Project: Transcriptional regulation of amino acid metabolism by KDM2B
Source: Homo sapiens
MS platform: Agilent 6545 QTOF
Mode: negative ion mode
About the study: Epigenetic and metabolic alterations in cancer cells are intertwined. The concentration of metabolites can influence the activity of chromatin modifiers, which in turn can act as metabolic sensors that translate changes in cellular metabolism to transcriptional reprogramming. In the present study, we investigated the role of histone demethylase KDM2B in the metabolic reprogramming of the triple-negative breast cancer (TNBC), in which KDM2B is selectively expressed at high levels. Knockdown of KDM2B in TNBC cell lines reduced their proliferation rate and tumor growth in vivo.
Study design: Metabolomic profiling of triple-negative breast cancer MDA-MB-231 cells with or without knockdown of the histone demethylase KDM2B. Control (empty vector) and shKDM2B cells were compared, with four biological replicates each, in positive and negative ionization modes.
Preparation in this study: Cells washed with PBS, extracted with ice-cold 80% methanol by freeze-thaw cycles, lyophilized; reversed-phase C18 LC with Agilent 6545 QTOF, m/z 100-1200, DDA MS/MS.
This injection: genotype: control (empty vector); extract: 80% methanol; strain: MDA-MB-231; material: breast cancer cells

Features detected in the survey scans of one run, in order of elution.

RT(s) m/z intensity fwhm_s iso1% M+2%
87 275.0218 2.3e6 3 - -
87 565.0469 1.3e6 20 - -
87 252.9730 9.1e5 5 - -
87 661.9935 7.1e5 4 23 -
87 457.0493 7.1e5 3 18 -
87 87.0072 6.5e5 6 - -
87 683.9725 6.3e5 3 15 -
87 274.0252 6.0e5 3 - -
87 217.0156 5.5e5 5 - -
87 482.9610 5.3e5 14 - -
87 352.0321 3.8e5 3 - -
87 201.0006 3.8e5 5 - -
88 323.0286 4.9e6 4 11 3
88 190.9722 3.2e6 4 - -
88 212.9540 1.1e6 3 - -
88 192.9690 1.0e6 5 6 -
88 270.9133 4.8e5 5 - -
88 380.9876 4.7e5 4 - -
88 248.9310 4.3e5 4 - -
88 144.0289 4.0e5 4 - -
90 146.0447 7.3e6 4 6 1
90 204.0035 8.8e5 4 - -
90 116.0339 3.9e5 3 - -
91 205.0278 4.9e5 3 - -
91 212.8862 4.9e5 6 - -
91 150.8855 4.8e5 8 - -
91 268.8008 4.1e5 6 - -
92 152.8824 4.8e5 9 - -
92 102.9553 1.6e6 11 - -
92 249.9707 5.7e5 4 - -
92 213.9939 5.4e5 4 - -
92 251.9683 4.0e5 4 - -
93 145.0131 7.2e6 5 - -
93 101.0230 2.0e6 5 5 -
93 202.9723 8.8e5 5 - -
93 224.9540 7.0e5 4 - -
93 166.9952 5.5e5 5 - -
94 404.0147 1.9e6 4 11 32
94 176.9350 1.7e6 16 - -
94 588.0746 9.9e5 5 17 4
94 444.0330 4.9e5 4 10 -
94 461.9729 3.8e5 4 - -
95 346.0560 1.1e7 4 11 2
95 91.0021 1.3e6 23 - -
95 414.0435 6.2e5 4 13 -
96 112.9842 3.9e7 6 2 -
96 226.9781 6.6e5 4 - -
96 248.9598 4.6e5 5 - -
96 187.0716 1.0e6 4 8 -
96 134.0459 4.9e5 15 - -
97 386.0167 1.4e6 3 - -
97 362.0504 9.5e5 3 11 -
97 396.0451 5.3e5 3 - -
98 328.0584 6.7e6 3 11 5
98 364.0353 1.2e6 3 - -
98 657.1255 1.0e6 3 23 -
98 653.1415 5.7e5 3 24 -
98 366.0313 3.8e5 3 - -
99 635.1426 5.7e6 6 26 11
99 404.0534 2.2e6 7 13 -
99 942.2286 7.7e5 6 47 28
99 390.0385 7.3e5 6 - -
99 261.0727 6.2e5 3 - -
99 813.0709 6.1e5 9 27 -
99 342.0532 4.7e5 8 - -
99 484.0190 4.5e5 8 - -
99 711.1395 4.3e5 5 24 -
99 964.2086 3.9e5 3 33 -
99 667.1326 3.8e5 6 23 60
99 306.0764 1.9e8 6 11 4
99 272.0886 1.3e6 6 12 -
99 304.0610 1.3e6 6 - -
99 231.0617 1.1e6 6 10 -
99 322.0718 1.0e6 6 11 -
99 1073.7866 8.8e5 3 81 -
99 643.1708 5.4e5 6 26 -
99 288.0656 5.0e5 9 - -
99 920.7454 4.6e5 4 40 -
100 613.1599 3.7e7 5 25 10
100 338.0660 1.3e7 6 11 4
100 920.2426 3.0e6 4 39 22
100 645.1493 1.2e6 5 26 9
100 354.0614 1.1e6 5 11 5
100 336.0508 6.5e5 11 - -
101 174.0396 1.9e7 5 8 -
101 130.0496 5.1e5 6 - -
101 662.1027 5.4e6 6 25 6
101 186.0445 3.4e6 6 - -
101 969.1842 3.3e6 4 40 15
101 146.0447 1.1e6 6 - -
101 540.0527 8.9e5 6 - -
101 481.1254 5.5e5 5 20 -
101 694.1288 4.0e5 4 32 -
102 89.0228 2.0e8 6 3 -
102 187.0408 1.3e7 6 6 -
102 119.0335 4.4e5 5 - -
103 657.1255 6.4e5 4 - -
103 173.0252 5.6e5 6 - -
103 698.0788 4.5e5 5 28 42
104 201.0370 2.5e6 4 8 -
104 217.0823 1.6e6 4 9 -
104 245.0469 8.8e5 3 11 -
104 87.0072 7.6e5 20 - -
104 364.0351 7.1e5 4 11 36
104 115.0193 4.5e5 7 - -
104 386.0166 4.4e5 5 13 45
105 147.0285 5.5e6 5 - -
105 401.0159 7.8e5 7 11 -
105 129.0180 7.1e5 6 - -
105 148.9788 5.2e5 5 - -
105 157.0105 1.6e6 6 - -
105 520.0860 6.5e5 5 18 -
106 167.0198 1.7e6 4 6 -
106 303.0327 4.4e5 4 - -
106 289.0370 4.3e5 4 - -
107 191.0190 5.6e7 6 7 2
107 111.0074 1.9e6 6 5 -
107 405.0294 1.1e6 4 12 4
108 248.9784 1.5e6 6 7 29
108 217.0155 9.2e5 4 - -
108 259.0066 6.4e5 6 - -
108 270.9599 5.4e5 6 10 33
108 213.0011 3.9e5 6 9 -
108 527.9708 8.6e5 11 13 -
110 92.9264 7.9e5 9 - -
110 102.9553 6.0e5 8 - -
110 94.9235 5.6e5 9 - -
110 154.9270 3.8e5 9 - -
111 168.0653 1.6e6 4 9 -
113 468.1295 9.7e6 6 18 3
113 490.1109 1.1e6 5 18 3
114 290.0883 2.9e6 8 12 2
117 128.0340 2.4e8 6 6 1
117 257.0782 1.6e7 4 12 1
117 279.0596 1.0e7 5 11 1
117 226.0114 1.9e6 6 5 -
117 164.0107 1.7e6 7 8 40
117 521.9841 1.2e6 64 12 4
117 430.0836 9.3e5 4 19 -
117 481.9775 8.2e5 46 - -
117 247.9939 6.8e5 6 - -
117 232.0266 5.2e5 6 8 -
117 174.0396 4.3e5 5 - -
117 187.9900 7.5e5 7 - -
117 295.0340 4.4e5 4 12 -
119 173.0081 2.4e6 4 - -
119 422.0882 1.8e7 9 15 3
119 444.0700 2.4e6 10 18 -
119 185.9928 2.0e6 9 6 -
119 196.0219 1.8e6 9 - -
121 160.0605 1.8e6 5 - -
122 378.0981 5.3e5 7 16 5
123 217.1187 2.3e6 4 9 -
123 148.9512 4.5e5 5 - -
125 188.0554 7.8e7 6 8 1
125 611.1446 3.0e7 5 25 10
125 633.1261 2.9e6 6 26 9
125 377.1203 1.4e6 5 - -
125 115.0023 1.2e6 7 - -
125 144.0654 1.2e6 6 - -
125 338.0661 4.2e5 5 - -
125 399.1016 8.8e5 5 21 -
125 256.0433 8.1e5 6 10 -
125 170.0448 8.0e5 6 7 -
125 210.0374 3.9e5 7 8 -
126 318.0767 2.3e6 5 13 -
127 208.0275 7.8e5 6 7 -
127 246.0148 6.9e5 7 9 -
128 243.0615 1.4e6 5 9 -
128 279.0386 1.3e6 5 9 31
128 289.0674 1.1e6 5 12 -
128 151.0250 6.6e5 5 7 -
128 238.0247 5.6e5 5 11 -
129 180.0656 1.3e7 5 9 1
129 383.1230 1.5e6 4 20 3
129 248.0539 1.1e6 6 - -
129 361.1406 7.6e5 4 - -
129 196.0605 5.0e5 4 9 -
129 320.0622 3.2e7 5 12 2
129 302.0520 4.5e6 5 12 2
129 240.0508 5.5e5 5 11 -
129 190.0710 4.1e5 3 - -
130 342.0444 2.9e6 6 13 3
130 435.1186 1.1e6 5 17 4
130 641.1326 5.4e5 4 24 9
130 160.0605 5.3e5 5 - -
131 260.0234 5.6e5 6 - -
132 117.0179 1.0e7 5 5 1
133 218.0662 3.2e6 5 9 1
135 303.0840 3.8e6 6 12 2
135 147.0286 4.4e5 6 - -
135 325.0651 4.0e5 6 11 2
137 197.8070 6.3e5 6 3 52
137 195.8100 5.1e5 6 3 -
140 320.0920 6.1e6 4 12 4
140 773.1970 6.2e5 5 34 14
140 342.0743 5.7e5 4 10 3
141 130.0496 6.0e6 5 5 1
141 88.0389 8.3e5 5 - -
141 257.0781 4.8e5 4 - -
146 419.0916 6.0e5 5 16 36
147 383.1144 3.4e6 4 14 4
151 175.0408 4.4e5 57 - -
151 130.0860 1.9e6 5 7 -
152 218.0662 2.6e6 4 9 1
152 200.0557 5.1e5 4 8 -
155 190.0711 6.3e5 5 - -
158 161.0446 7.8e5 6 - -
163 197.8070 9.1e5 28 - -
163 195.8101 7.5e5 26 - -
163 159.0094 4.4e5 148 - -
163 199.8043 4.4e5 27 - -
166 378.0982 5.3e6 5 14 4
171 103.0386 4.3e5 6 - -
173 292.1404 8.1e5 17 14 2
175 320.0921 5.8e5 4 12 4
179 267.0736 1.3e7 5 12 1
179 303.0504 1.8e6 4 11 31
179 535.1548 4.3e5 4 21 5
180 312.0948 4.2e5 4 - -
181 282.0841 1.6e6 5 11 1
181 259.1300 5.0e5 5 13 -
183 249.0549 1.3e7 5 8 4
183 664.1194 3.1e6 5 24 6
183 285.0313 1.7e6 4 9 33
183 215.0669 6.8e5 5 8 -
183 499.1174 4.2e5 3 21 9
184 442.0951 1.1e6 4 17 8
184 192.0329 2.2e7 5 6 5
184 114.0546 1.7e6 5 5 -
184 385.0744 1.4e6 4 14 8
184 224.0225 4.7e5 5 - -
184 158.0448 3.8e5 5 - -
185 260.0208 4.1e5 5 8 5
189 201.1235 4.5e5 4 10 -
193 378.0981 4.3e5 4 15 3
196 202.0714 5.8e5 4 9 -
197 497.1033 2.5e6 5 18 8
198 664.1191 6.1e5 5 23 6
200 308.0451 5.0e5 5 10 5
202 131.0336 1.1e6 4 5 -
204 554.1242 1.2e6 4 22 8
209 115.0386 2.3e6 7 6 -
209 348.0875 4.1e5 4 15 4
209 325.1071 4.7e5 4 12 5
212 249.0549 1.2e6 4 9 4
215 147.9673 7.7e5 5 - -
218 462.0672 5.6e5 5 16 3
219 378.0982 1.9e6 4 14 4
221 287.0341 4.3e5 5 11 -
222 192.0329 2.1e6 4 6 -
225 174.9551 3.8e5 42 - -
228 245.1142 9.7e5 4 9 -
229 378.0981 7.0e5 4 15 3
230 164.0708 9.6e6 5 10 -
230 177.0201 7.7e5 169 4 -
230 232.0585 6.6e5 5 9 -
230 218.0304 5.0e5 4 - -
230 219.0269 4.1e5 4 10 12
231 101.0038 5.4e5 180 - -
231 145.0301 5.0e5 167 - -
243 131.0336 5.3e5 5 5 -
244 217.1187 8.2e5 5 - -
246 244.1298 7.6e5 4 11 -
247 432.1083 1.3e6 5 17 3
249 326.1245 6.9e5 8 16 2
250 206.0487 1.0e6 4 8 4
256 131.0336 4.4e5 5 - -
257 413.1141 5.3e5 4 16 4
259 201.1236 2.1e6 5 10 -
260 235.1085 4.5e5 4 - -
262 187.1080 4.7e5 4 - -
265 231.1349 8.9e5 4 11 -
271 259.1298 1.9e6 4 13 -
272 91.0021 1.9e6 715 3 -
272 218.1030 7.7e7 4 10 1
272 437.2140 1.2e7 3 19 3
272 254.0797 4.7e6 5 10 30
272 197.8070 7.8e5 64 3 -
272 286.0909 7.8e5 5 11 -
272 195.8101 6.3e5 64 - -
272 244.0991 5.9e5 5 - -
272 146.0810 5.8e5 4 - -
272 316.0796 5.2e5 4 - -
272 281.0991 4.8e5 4 11 -
272 332.0964 4.7e5 4 13 -
272 445.1992 4.4e5 3 22 19
272 378.9451 4.4e5 5 11 97
272 459.1956 4.1e5 3 20 5
274 245.1141 1.0e6 4 11 -
280 96.9681 5.8e5 48 - -
280 195.0308 7.0e5 241 - -
282 231.0442 5.4e5 5 10 -
290 149.0267 5.7e5 4 - -
292 251.1039 7.8e5 4 13 -
293 278.1147 5.0e5 4 14 -
299 117.0543 5.2e6 5 6 -
301 292.1302 4.5e5 4 14 -
302 203.0821 1.2e7 4 13 -
302 407.1720 2.1e6 4 24 3
302 243.0444 1.5e6 4 9 -
302 271.0699 5.6e5 4 11 -
302 239.0591 4.6e5 4 13 31
303 145.0495 1.1e6 5 7 -
308 197.8069 4.4e5 34 - -
309 235.1085 6.9e5 4 13 2
313 181.0498 5.6e6 4 10 1
315 265.1195 7.3e5 4 15 -
322 293.1149 1.4e6 4 15 1
322 279.0983 4.9e5 4 14 -
323 190.0537 3.9e6 4 8 5
330 375.1707 4.2e5 4 15 4
332 96.9680 5.1e5 6 - -
335 229.1555 1.9e6 4 12 -
335 176.0378 1.3e6 5 - -
339 259.1302 1.6e6 5 12 -
339 342.0880 2.7e6 4 13 4
339 332.0594 6.6e5 4 10 33
348 129.0545 1.8e7 5 7 1
356 259.1302 2.1e6 4 12 -
362 178.0499 1.2e6 4 11 -
370 96.9587 5.5e5 389 - -
371 252.0875 4.4e5 3 14 -
372 165.0181 6.7e5 5 9 -
373 129.0545 1.8e7 6 7 1
375 293.1149 6.5e5 4 16 -
379 440.1332 1.5e6 4 21 2
384 263.1398 1.0e6 4 15 1
385 232.1189 5.6e6 4 10 -
385 268.0954 1.4e6 4 10 32
386 278.1245 2.1e6 4 12 2
386 146.0811 1.0e6 4 - -
389 121.0280 6.1e5 6 7 -
401 192.0657 2.3e6 5 11 -
403 188.0920 7.0e5 5 - -
404 243.1711 6.1e5 4 13 -
407 159.0653 4.8e5 6 8 -
408 327.1346 7.6e5 4 21 -
418 455.0978 6.6e5 4 19 3
429 243.1712 2.2e6 5 12 -
429 165.0182 6.6e5 5 9 -
437 131.0702 2.0e6 5 7 -
438 168.9882 1.7e6 8 3 -
438 212.9783 1.2e6 8 5 -
438 241.1188 4.8e5 4 11 -
450 131.0702 1.5e6 5 6 -
461 392.1826 5.3e5 4 20 2
467 333.0921 3.3e6 4 17 4
467 289.1022 3.2e6 4 16 -
467 202.1077 5.3e5 4 - -
469 405.2514 3.0e6 4 23 3
470 441.2278 4.2e5 4 24 27
472 165.0545 6.6e6 5 10 1
472 279.0662 4.7e5 5 - -
474 277.1559 2.4e6 4 - -
475 204.0658 9.0e5 3 - -
481 392.1660 3.8e5 4 20 4
482 277.1559 7.2e5 4 14 1
484 209.0449 1.9e6 4 11 -
508 202.1077 1.6e6 5 9 -
509 173.0809 1.7e6 6 9 -
512 357.2150 4.6e5 5 16 -
520 171.0653 2.2e6 5 9 -
523 371.2301 9.0e5 4 17 -
524 236.0929 9.0e5 4 13 -
524 759.1817 4.6e5 4 34 16
529 333.0920 4.4e5 4 18 -
535 121.0280 4.3e5 6 8 -
550 442.2671 9.6e5 5 20 4
554 144.0654 9.5e5 5 - -
555 379.0972 4.5e5 4 18 -
557 759.1819 1.6e6 4 34 16
560 640.1767 4.9e5 9 30 9
564 343.1399 4.8e5 5 18 -
565 364.1884 4.5e5 4 16 2
573 307.1126 9.7e6 5 16 4
573 351.1022 1.5e6 5 16 -
573 229.1341 3.9e5 5 17 -
582 477.2725 4.0e5 4 24 5
590 333.0920 3.9e5 5 20 -
594 553.2738 5.2e5 4 29 7
598 187.0967 5.5e6 6 10 -
604 353.0494 1.4e7 6 20 4
608 171.1019 4.8e5 7 10 -
610 454.1117 6.3e6 4 21 7
614 243.1235 4.1e5 4 13 -
632 298.9430 3.6e6 5 4 4
640 174.9551 7.8e5 648 - -
646 214.1447 6.2e5 5 10 -
646 454.1117 4.4e5 5 22 8
652 264.9915 6.3e5 35 - -
652 308.9985 4.2e5 109 - -
657 454.1118 9.5e6 5 22 7
665 201.1126 6.7e5 5 10 -
666 365.1177 1.6e6 4 18 4
675 201.1126 2.1e6 5 10 -
678 96.9682 3.9e5 8 - -
681 723.4291 9.6e5 4 35 9
686 341.0042 4.3e5 86 10 -
686 373.0107 4.3e5 144 - -
